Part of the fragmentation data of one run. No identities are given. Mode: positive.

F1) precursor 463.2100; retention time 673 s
138.1735   62; 159.1159   70; 163.0381   78; 185.0208   343; 241.1548   86; 263.8392   66; 301.1783   67; 347.0966   63; 403.1878   999; 463.2095   766

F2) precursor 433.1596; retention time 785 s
62.9821   599; 96.0037   37; 105.0708   36; 162.1554   37; 296.8421   39; 351.1565   118; 373.1386   68; 393.1682   84; 415.1494   999; 433.1597   678

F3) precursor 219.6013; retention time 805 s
135.0800   64; 151.0753   88; 156.0330   174; 165.0384   999; 174.0438   406; 193.0697   177; 197.0120   62; 202.0749   120; 208.0932   308; 217.0987   389

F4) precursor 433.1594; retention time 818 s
62.9822   500; 319.0920   70; 351.1570   116; 373.1398   93; 393.1664   39; 415.1492   999; 433.1596   878

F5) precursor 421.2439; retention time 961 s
71.9178   72; 80.9477   135; 90.9769   111; 421.2449   999

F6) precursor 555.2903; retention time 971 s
61.0282   56; 80.8774   61; 87.9657   58; 90.9767   153; 283.1155   999; 485.5447   70; 487.3019   579

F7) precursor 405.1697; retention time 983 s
64.9778   385; 200.9518   139; 267.0646   999; 267.0904   77; 289.1345   125; 331.1821   235; 349.1100   97; 373.1899   116; 387.1586   316; 405.1685   393

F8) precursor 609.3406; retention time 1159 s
64.9778   999; 90.9766   54; 158.9645   45; 200.9523   890; 202.2476   38; 303.9918   37; 336.9276   136; 565.4385   51; 609.3425   152

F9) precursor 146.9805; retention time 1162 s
64.9276   126; 97.0076   54; 105.9538   60; 122.0192   41; 123.9644   570; 124.0149   999; 142.0255   140

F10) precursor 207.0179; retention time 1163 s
84.9598   38; 115.9641   999; 116.9719   76; 133.9746   409; 156.9905   60; 165.9911   72; 184.0015   120

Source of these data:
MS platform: Q Exactive
Preparation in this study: Natural product library plates analysed by LC-MS/MS, Q Exactive, positive ionisation mode.
Material: natural product library plate
Method: Q Exactive, positive mode
Project: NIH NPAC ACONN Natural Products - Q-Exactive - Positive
